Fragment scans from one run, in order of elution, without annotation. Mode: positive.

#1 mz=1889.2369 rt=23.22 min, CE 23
158.537 | 72.1
202.089 | 100.0
211.756 | 71.1
289.841 | 88.9
449.448 | 72.7
602.289 | 70.4
749.443 | 68.8
783.376 | 64.8
1188.741 | 74.6
1854.623 | 77.6

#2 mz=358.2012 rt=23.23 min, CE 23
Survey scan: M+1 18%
88.978 | 100.0
104.088 | 82.3
192.902 | 76.0

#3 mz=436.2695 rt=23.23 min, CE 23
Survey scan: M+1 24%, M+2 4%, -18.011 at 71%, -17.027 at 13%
50.770 | 99.2
61.503 | 79.9
77.603 | 86.0
103.166 | 89.3
113.621 | 74.5
137.559 | 68.2
142.892 | 71.9
160.671 | 74.0
210.340 | 89.5
253.130 | 100.0
356.342 | 69.5

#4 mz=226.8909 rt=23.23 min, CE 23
69.084 | 62.6
79.948 | 75.0
210.077 | 61.9
226.891 | 100.0

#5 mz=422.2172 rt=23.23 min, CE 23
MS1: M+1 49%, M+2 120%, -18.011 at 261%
88.978 | 100.0
143.836 | 77.6
158.058 | 84.5
409.088 | 82.1

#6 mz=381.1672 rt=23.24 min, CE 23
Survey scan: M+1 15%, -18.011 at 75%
88.978 | 7.5
113.846 | 6.3
169.051 | 5.3
237.787 | 4.8
341.726 | 5.6
381.167 | 100.0

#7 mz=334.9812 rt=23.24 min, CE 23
221.826 | 41.7
228.958 | 81.2
228.973 | 100.0

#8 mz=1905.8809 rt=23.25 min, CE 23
180.960 | 91.4
221.565 | 68.5
232.023 | 62.1
237.052 | 70.9
287.637 | 66.4
379.801 | 61.7
569.667 | 64.0
677.531 | 76.2
949.109 | 67.8
1065.710 | 71.6
1097.940 | 70.6
1718.337 | 100.0
1866.151 | 80.3

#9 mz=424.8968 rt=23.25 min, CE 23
58.183 | 91.5
69.155 | 86.6
85.579 | 94.2
104.484 | 96.7
105.535 | 91.5
118.469 | 100.0
217.965 | 98.8
403.547 | 90.7

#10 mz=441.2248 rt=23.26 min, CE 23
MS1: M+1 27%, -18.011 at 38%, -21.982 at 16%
216.041 | 3.8
302.206 | 3.1
441.224 | 100.0

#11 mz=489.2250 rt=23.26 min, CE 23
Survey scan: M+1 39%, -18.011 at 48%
53.415 | 4.0
67.598 | 4.4
88.534 | 4.3
89.893 | 4.5
124.454 | 4.2
160.494 | 4.3
190.185 | 4.1
196.298 | 4.4
489.226 | 100.0

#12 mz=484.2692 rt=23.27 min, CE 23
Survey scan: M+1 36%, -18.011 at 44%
134.973 | 100.0
233.891 | 92.2

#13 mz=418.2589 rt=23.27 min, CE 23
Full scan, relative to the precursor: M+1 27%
63.916 | 92.3
166.009 | 80.3
169.942 | 81.1
203.063 | 84.7
239.161 | 92.6
379.839 | 100.0

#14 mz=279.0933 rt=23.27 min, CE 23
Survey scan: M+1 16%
57.975 | 5.6
68.916 | 5.8
80.064 | 5.9
81.111 | 7.6
102.908 | 5.4
136.019 | 6.2
144.153 | 5.8
149.023 | 6.3
279.093 | 100.0

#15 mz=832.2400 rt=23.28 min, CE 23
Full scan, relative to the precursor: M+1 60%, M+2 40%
91.019 | 8.4
138.014 | 10.0
149.046 | 11.8
151.007 | 9.4
221.085 | 10.1
228.967 | 20.6
239.095 | 22.5
253.178 | 10.4
279.293 | 9.9
281.051 | 11.8
299.063 | 38.1
355.070 | 100.0
415.037 | 22.5
429.088 | 12.7
437.092 | 10.4
472.538 | 11.1
477.047 | 9.1
492.423 | 9.9

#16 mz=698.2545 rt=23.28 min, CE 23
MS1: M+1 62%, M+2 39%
103.139 | 54.4
210.959 | 48.8
221.085 | 58.5
228.971 | 100.0
231.856 | 50.7
295.104 | 68.5

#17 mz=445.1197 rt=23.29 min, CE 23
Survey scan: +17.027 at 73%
51.442 | 19.9
58.861 | 19.8
61.454 | 19.1
83.090 | 19.1
88.384 | 18.2
105.289 | 17.8
119.818 | 24.0
165.623 | 18.9
202.078 | 100.0

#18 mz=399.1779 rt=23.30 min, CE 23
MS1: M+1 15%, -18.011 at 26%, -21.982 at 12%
53.979 | 1.8
81.051 | 2.3
99.989 | 1.9
202.078 | 13.7
259.171 | 2.3
327.176 | 1.9
338.939 | 1.9
399.178 | 100.0

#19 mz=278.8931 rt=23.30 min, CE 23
88.967 | 15.3
202.078 | 100.0
212.882 | 17.6
228.970 | 17.0

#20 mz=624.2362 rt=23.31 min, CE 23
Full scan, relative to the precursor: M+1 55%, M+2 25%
202.078 | 100.0
203.083 | 17.1
230.738 | 19.2
350.041 | 16.8
449.717 | 16.0
449.927 | 18.4
479.841 | 18.2
528.184 | 21.4

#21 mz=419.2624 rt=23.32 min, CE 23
74.043 | 15.5
91.910 | 14.4
202.077 | 100.0
284.003 | 14.3
312.110 | 14.5
325.322 | 18.3
386.257 | 15.1

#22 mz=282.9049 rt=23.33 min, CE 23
69.899 | 16.7
76.892 | 15.9
202.078 | 100.0

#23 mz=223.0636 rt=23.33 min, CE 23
114.156 | 18.4
202.078 | 100.0
203.082 | 17.7
223.064 | 54.9

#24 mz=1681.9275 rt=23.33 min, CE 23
189.125 | 16.8
200.394 | 20.9
202.078 | 100.0
203.082 | 23.8
305.680 | 19.9
944.593 | 19.5
1045.768 | 20.6
1181.872 | 22.0
1344.995 | 20.8

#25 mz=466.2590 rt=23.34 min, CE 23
79.957 | 85.6
94.037 | 89.6
95.992 | 76.9
119.866 | 88.2
174.195 | 100.0
228.961 | 100.0
256.089 | 81.2
308.960 | 75.6
341.125 | 92.4

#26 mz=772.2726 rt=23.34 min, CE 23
80.948 | 77.5
107.967 | 100.0
111.150 | 75.7
133.145 | 73.9
137.890 | 71.5
161.816 | 77.6
206.062 | 72.2
338.388 | 83.6
357.115 | 81.7

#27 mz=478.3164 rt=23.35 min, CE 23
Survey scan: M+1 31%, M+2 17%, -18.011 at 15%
80.116 | 85.8
207.105 | 96.6
212.814 | 100.0
228.968 | 97.8
229.914 | 85.4

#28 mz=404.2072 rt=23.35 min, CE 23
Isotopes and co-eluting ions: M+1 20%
75.967 | 73.3
228.963 | 100.0
237.970 | 65.6
374.834 | 71.4

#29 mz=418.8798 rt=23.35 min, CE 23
50.899 | 43.3
73.875 | 50.8
145.990 | 49.5
202.090 | 100.0
324.040 | 48.4

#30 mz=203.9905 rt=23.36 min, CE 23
65.895 | 16.7
76.109 | 20.9
202.090 | 31.1
203.991 | 100.0

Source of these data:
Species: Homo sapiens
MS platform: Thermo Orbitrap Exploris 240
Preparation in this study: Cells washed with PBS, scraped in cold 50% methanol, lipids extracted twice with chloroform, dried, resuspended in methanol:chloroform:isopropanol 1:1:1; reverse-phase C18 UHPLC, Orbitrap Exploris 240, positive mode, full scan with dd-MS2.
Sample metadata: treatment: mock infection; time: 48 hours post infection; material: cultured fibroblast cells; strain: HFF-hTERT fibroblasts; sample source: Primary human fibroblast cells (HFF)
Data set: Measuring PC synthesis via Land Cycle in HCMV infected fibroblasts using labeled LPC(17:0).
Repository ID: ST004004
